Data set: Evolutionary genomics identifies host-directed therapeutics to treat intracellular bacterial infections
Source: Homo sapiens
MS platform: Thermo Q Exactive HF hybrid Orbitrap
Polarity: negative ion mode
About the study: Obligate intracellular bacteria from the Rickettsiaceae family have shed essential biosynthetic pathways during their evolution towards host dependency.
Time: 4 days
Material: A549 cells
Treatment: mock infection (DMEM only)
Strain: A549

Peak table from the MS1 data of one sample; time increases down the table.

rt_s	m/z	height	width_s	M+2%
282	404.284	3.3e5	3	-
282	352.213	3.0e5	12	-
282	736.516	2.8e5	4	-
282	582.270	2.8e5	2	-
282	295.228	2.2e5	6	-
282	730.552	5.4e5	5	-
283	671.467	1.1e6	11	-
283	760.492	7.6e5	3	-
283	552.464	4.7e5	3	-
283	660.462	1.0e6	8	-
283	1574.097	5.1e5	3	-
283	744.520	4.4e5	7	-
284	484.306	6.5e5	3	-
284	673.529	4.5e5	3	-
284	967.553	4.0e5	4	-
284	451.311	2.4e5	8	-
284	728.290	7.2e5	3	-
284	768.358	7.1e5	6	-
284	734.498	5.8e5	4	-
285	742.305	7.2e5	3	-
285	772.535	1.3e6	4	-
285	885.084	2.9e5	4	-
285	256.083	2.0e5	4	-
285	714.508	8.7e5	4	-
285	1518.073	7.9e5	3	58
285	766.342	4.6e5	5	-
285	856.534	3.5e5	3	-
285	316.104	2.1e5	6	-
285	673.419	2.1e5	4	-
286	1504.061	5.5e5	4	-
286	1565.060	4.8e5	8	-
286	769.361	3.4e5	5	-
286	780.357	3.0e5	5	-
286	789.593	2.6e5	3	-
286	712.295	8.7e5	4	-
287	726.310	1.1e6	3	-
287	710.477	1.0e6	4	-
287	782.373	6.8e5	6	-
287	1591.078	4.8e5	6	-
287	465.327	3.2e5	12	-
287	233.154	3.0e5	19	-
287	280.236	2.2e5	4	-
287	736.515	5.6e5	3	-
287	827.573	3.2e5	3	-
288	750.529	9.1e5	4	-
288	1490.043	7.3e5	5	55
288	664.273	4.4e5	4	-
289	1522.034	7.1e5	3	-
289	865.564	4.7e5	4	-
289	688.485	3.2e5	4	-
289	784.353	3.1e5	6	-
289	673.480	2.5e5	10	-
289	798.368	3.8e5	6	-
289	672.416	4.1e5	11	-
289	879.216	3.0e5	4	-
290	886.024	6.4e5	4	-
290	223.028	6.3e5	4	-
290	885.055	4.7e5	5	-
290	985.475	3.3e5	4	-
290	566.479	3.1e5	3	-
290	221.395	1.5e6	5	-
290	301.795	1.2e6	7	-
290	221.639	9.5e5	5	-
290	221.646	7.8e5	6	-
290	862.505	3.6e5	5	-
290	267.233	2.5e5	6	-
291	239.059	5.0e5	5	-
291	878.214	4.8e5	4	-
291	301.786	8.9e5	5	-
291	761.582	6.0e5	4	-
291	651.521	3.1e5	42	-
292	817.571	3.5e5	10	-
292	722.536	3.4e5	4	-
292	352.213	3.2e5	13	-
292	708.519	3.2e5	3	-
292	508.376	2.9e5	18	-
292	883.537	2.6e5	3	-
293	434.309	4.1e5	3	-
293	1504.063	3.2e5	2	-
293	754.297	3.2e5	4	-
293	419.320	2.9e5	9	-
293	1541.064	2.8e5	3	-
293	297.153	2.0e5	9	-
293	764.362	5.5e5	3	-
293	813.540	3.5e5	4	-
293	658.400	3.3e5	4	-
293	1492.047	3.1e5	2	-
293	505.353	2.5e5	9	-
294	674.334	5.5e5	4	-
294	1572.051	3.8e5	5	86
294	1535.053	3.2e5	6	96
294	847.446	2.8e5	3	-
294	1560.056	2.2e5	2	-
294	596.473	6.8e5	4	-
294	1548.051	5.5e5	7	50
295	1509.039	7.2e5	3	44
295	1516.059	7.0e5	5	-
295	770.337	5.6e5	3	-
295	1542.074	4.4e5	9	-
295	740.326	3.9e5	2	-
295	378.276	3.1e5	4	-
295	754.340	2.8e5	3	-
295	306.252	2.8e5	16	-
295	554.479	2.1e5	3	-
295	645.451	1.8e5	3	-
295	816.568	1.2e6	10	-
295	1522.037	7.4e5	4	47
295	756.322	5.2e5	3	-
295	782.497	4.1e5	7	-
295	851.567	3.9e5	8	-
295	339.200	3.9e5	9	-
295	387.276	3.0e5	6	-
295	639.521	2.3e5	12	-
295	309.173	1.7e5	6	-
296	283.256	2.0e5	6	-
296	491.339	2.0e5	5	-
296	250.145	1.9e5	5	-
296	1022.661	1.9e5	3	-
296	866.584	1.8e5	3	-
297	1082.685	1.0e6	4	22
297	1068.669	3.1e5	3	-
297	287.994	2.0e5	8	-
297	865.581	5.6e5	5	-
297	1543.077	3.2e5	7	-
297	732.519	2.9e5	6	-
297	508.350	3.2e5	5	-
297	746.536	2.8e5	5	-
297	338.197	2.5e5	12	-
297	1575.065	2.1e5	4	-
298	311.169	4.8e5	12	-
298	854.292	4.0e5	4	-
298	735.539	3.6e5	8	-
298	310.203	1.9e5	10	-
298	680.556	1.8e5	3	-
298	748.552	7.1e5	3	-
298	726.311	2.8e5	2	-
298	680.488	2.4e5	4	-
298	809.517	2.3e5	8	-
298	1544.084	2.2e5	6	-
299	744.498	4.3e5	3	-
299	759.533	3.0e5	4	-
299	712.295	2.3e5	3	-
299	277.217	1.8e5	8	-
300	778.554	5.5e5	4	-
300	744.237	2.7e5	3	-
300	694.505	2.6e5	4	-
300	751.539	1.8e5	4	-
300	797.544	9.5e5	10	-
300	808.512	2.9e5	7	-
300	740.525	2.3e5	9	-
300	724.494	2.3e5	3	-
300	256.083	2.2e5	5	-
300	612.394	1.9e5	6	-
300	842.585	3.2e5	4	-
300	897.586	1.9e5	4	-
301	1489.097	7.9e5	5	72
301	295.228	2.5e5	9	-
301	470.421	1.8e5	3	-
301	798.530	7.9e5	4	-
301	851.581	7.0e5	6	-
301	1463.082	4.7e5	5	-
301	1447.616	4.6e5	3	-
302	734.536	6.3e5	9	-
302	1434.106	4.0e5	3	-
303	1447.122	6.8e5	4	36
303	843.586	4.0e5	5	-
303	761.960	3.5e5	3	-
303	752.526	1.8e5	3	-
303	1517.126	4.4e5	5	-
303	1457.643	3.7e5	3	-
303	764.515	3.6e5	3	-
303	772.549	3.1e5	5	-
303	868.493	2.4e5	4	-
304	694.483	8.5e5	3	-
304	301.794	1.1e6	3	-
304	618.288	5.8e5	3	-
304	1591.134	4.2e5	4	-
304	761.190	2.5e5	5	-
304	1503.113	2.2e5	4	-
304	1564.118	5.3e5	3	-
304	304.236	3.6e5	9	-
305	327.233	2.7e5	14	-
305	1590.133	5.5e5	4	-
305	774.568	5.2e5	2	-
305	866.584	2.1e5	3	-
306	464.330	9.7e5	2	-
306	292.192	3.0e5	5	-
311	507.376	1.3e6	3	-
312	379.358	8.3e5	3	-
313	1525.116	6.3e5	3	-
313	779.555	1.4e6	5	-
314	888.488	1.6e6	4	-
314	717.527	1.2e6	3	-
314	880.208	9.4e5	3	-
314	895.021	8.8e5	6	-
314	810.568	4.9e5	3	-
314	889.081	4.8e5	3	-
314	301.797	1.5e6	4	-
314	307.264	5.7e5	17	-
314	794.574	5.3e5	3	-
315	888.650	1.6e6	4	-
315	551.480	1.6e6	4	-
315	887.145	5.5e5	3	-
316	508.473	1.1e6	4	-
316	668.268	4.8e5	2	-
316	682.284	1.3e6	4	-
317	571.470	1.1e6	5	-
317	823.562	8.3e5	4	-
317	222.400	6.3e5	2	-
317	885.552	1.4e6	6	-
317	1576.145	4.9e5	2	-
317	401.291	3.5e5	5	-
317	830.341	1.0e6	5	-
317	723.507	6.0e5	4	-
317	861.552	4.5e5	7	-
318	265.148	8.2e5	6	-
318	1534.106	1.7e6	5	-
318	662.478	9.6e5	4	-
318	651.522	4.9e5	3	-
319	775.534	1.2e6	4	-
319	824.545	8.6e5	4	-
319	339.200	8.0e5	7	-
319	765.605	7.5e5	4	-
319	1505.092	7.0e5	4	-
319	297.153	5.7e5	6	-
319	1511.100	5.6e5	3	-
319	831.344	4.4e5	3	-
319	794.537	3.5e5	3	-
319	867.597	1.8e6	6	-
319	772.552	1.7e6	4	-
319	800.549	1.7e6	3	-
319	670.483	1.0e6	4	-
319	836.545	8.4e5	5	-
319	837.549	8.0e5	6	-
319	743.543	5.6e5	1	-
319	750.510	4.8e5	3	-
319	862.559	4.7e5	4	-
319	940.604	4.3e5	3	-
319	793.535	4.1e5	4	-
319	700.497	3.8e5	3	-
320	744.565	1.6e6	4	-
320	740.516	1.2e6	3	-
320	696.498	7.5e5	6	-
320	796.552	6.1e5	5	-
320	761.554	5.9e5	5	-
320	1551.131	4.4e5	4	-
320	741.564	3.8e5	4	-
320	825.549	3.6e5	2	-
320	808.388	3.2e5	6	-
321	764.545	6.4e5	3	-
321	698.558	6.2e5	4	-
321	653.537	4.2e5	32	-
321	432.315	4.1e5	3	-
321	736.537	2.7e5	3	-
321	534.490	1.1e6	4	-
321	598.489	7.5e5	3	-
321	1520.090	2.9e5	8	-
321	1531.105	2.6e5	5	-
321	577.496	1.4e6	4	-
321	570.466	8.9e5	4	-
321	798.566	8.4e5	4	-
321	848.581	6.3e5	5	-
321	762.564	4.7e5	7	-
321	648.483	4.7e5	4	-
321	835.571	3.1e5	4	-
321	287.994	2.8e5	3	-
322	794.373	4.4e5	6	-
322	834.567	3.3e5	4	-
322	878.589	2.1e5	2	-
322	817.008	1.9e5	3	-
322	1574.136	1.1e6	5	57
322	1560.123	8.9e5	4	58
322	756.321	5.6e5	4	-
322	796.389	4.2e5	5	-
323	742.540	1.0e6	6	-
323	770.337	7.5e5	4	-
323	301.786	7.0e5	8	-
323	1446.055	5.8e5	4	51
323	784.551	5.3e5	4	-
323	810.404	3.9e5	7	-
323	313.078	3.4e5	4	-
323	1558.127	2.5e5	3	-
323	708.498	9.5e5	5	-
323	723.517	3.3e5	4	-
323	803.520	2.4e5	2	-
324	874.594	5.1e5	7	-
324	775.599	4.1e5	4	-
324	761.585	3.3e5	7	-
324	223.028	3.2e5	5	-
324	782.376	3.1e5	3	-
324	639.521	2.5e5	4	-
324	1478.048	2.5e5	6	-
324	508.350	2.4e5	12	-
324	239.059	2.3e5	5	-
324	806.578	1.8e5	2	-
324	1496.070	5.8e5	4	-
324	788.154	4.3e5	6	-
324	757.320	2.3e5	4	-
325	731.536	2.6e5	3	-
325	800.320	2.5e5	4	-
325	225.402	2.1e5	4	-
325	225.397	2.1e5	4	-
325	1586.136	1.9e5	7	-
325	734.537	1.4e6	4	-
325	754.341	1.1e6	4	-
325	701.512	4.1e5	5	-
325	737.327	3.1e5	3	-
325	905.595	2.7e5	3	-
325	280.236	2.1e5	21	-
325	267.233	1.8e5	17	-
325	740.326	8.6e5	4	-
325	1578.095	4.7e5	4	60
325	826.400	2.1e5	4	-
326	445.354	4.8e5	24	-
326	1528.057	3.8e5	4	-
326	488.360	2.0e5	5	-
326	692.304	4.9e5	5	-
326	681.568	2.4e5	4	-
327	1572.121	6.2e5	5	-
327	899.603	5.1e5	4	-
327	927.599	5.1e5	5	-
327	1454.025	3.5e5	4	-
327	1521.095	2.5e5	7	-
327	250.145	2.1e5	7	-
327	739.475	2.1e5	4	-
327	705.568	2.0e5	3	-
327	449.313	1.1e6	30	-
327	1504.060	4.9e5	3	-
327	1498.080	4.5e5	6	-
327	222.403	2.0e5	12	-
328	1472.069	4.2e5	6	57
328	437.291	2.6e5	28	-
328	222.397	2.3e5	13	-
328	851.564	1.8e5	3	-
328	222.648	1.8e5	6	-
328	836.583	1.2e6	4	-
328	625.506	2.2e5	21	-
329	1550.111	2.8e5	3	-
329	567.511	2.6e5	7	-
329	553.496	2.2e5	5	-
329	833.582	2.2e5	2	-
329	1523.089	4.3e5	8	-
329	1554.078	3.2e5	4	-
329	792.394	1.8e5	2	-
329	387.275	3.0e5	22	-
329	691.502	2.6e5	3	-
330	1480.056	3.7e5	8	-
330	1531.063	3.5e5	2	-
330	269.212	3.3e5	14	-
330	670.482	2.9e5	5	-
330	570.511	2.7e5	3	-
330	1456.073	2.6e5	4	-
330	879.596	2.1e5	12	-
330	797.606	1.6e6	4	-
330	597.486	5.5e5	6	-
330	734.514	4.8e5	4	-
330	1522.086	4.4e5	7	-
330	893.610	4.0e5	7	-
330	1524.092	3.3e5	6	-
330	1534.121	2.8e5	6	-
330	677.536	2.2e5	9	-
330	418.326	2.1e5	13	-
330	556.495	2.1e5	4	-
330	789.593	2.0e5	5	-
330	676.529	1.9e5	5	-
330	535.493	1.8e5	6	-
331	876.614	8.1e5	5	-
331	862.598	6.5e5	5	-
331	733.552	6.1e5	4	-
331	800.319	4.3e5	8	-
331	378.276	2.8e5	7	-
331	339.326	1.8e5	8	-
331	580.495	1.7e6	5	-
331	297.243	3.6e5	31	-
331	1457.078	3.0e5	4	-
331	679.552	2.8e5	17	-
331	365.342	2.7e5	15	-
331	787.307	2.1e5	8	-
331	1510.088	1.8e5	4	-
331	1518.121	1.7e5	3	-
332	798.609	8.1e5	4	-
332	344.135	4.4e5	24	-
332	836.284	2.2e5	3	-
332	784.352	4.2e5	4	-
332	1512.050	3.7e5	4	56
332	702.365	2.8e5	4	-
332	794.606	2.7e5	4	-
332	807.568	2.7e5	3	-
332	310.202	2.0e5	18	-
332	578.498	1.8e5	6	-
333	787.569	8.8e5	8	-
333	1504.071	5.4e5	4	-
333	1462.039	5.1e5	4	56
333	493.359	4.3e5	12	-
333	1494.036	3.6e5	3	-
333	782.373	3.5e5	4	-
333	1492.077	3.2e5	3	-
333	491.339	2.1e5	12	-
333	316.104	1.9e5	20	-
333	1536.065	1.8e5	3	-
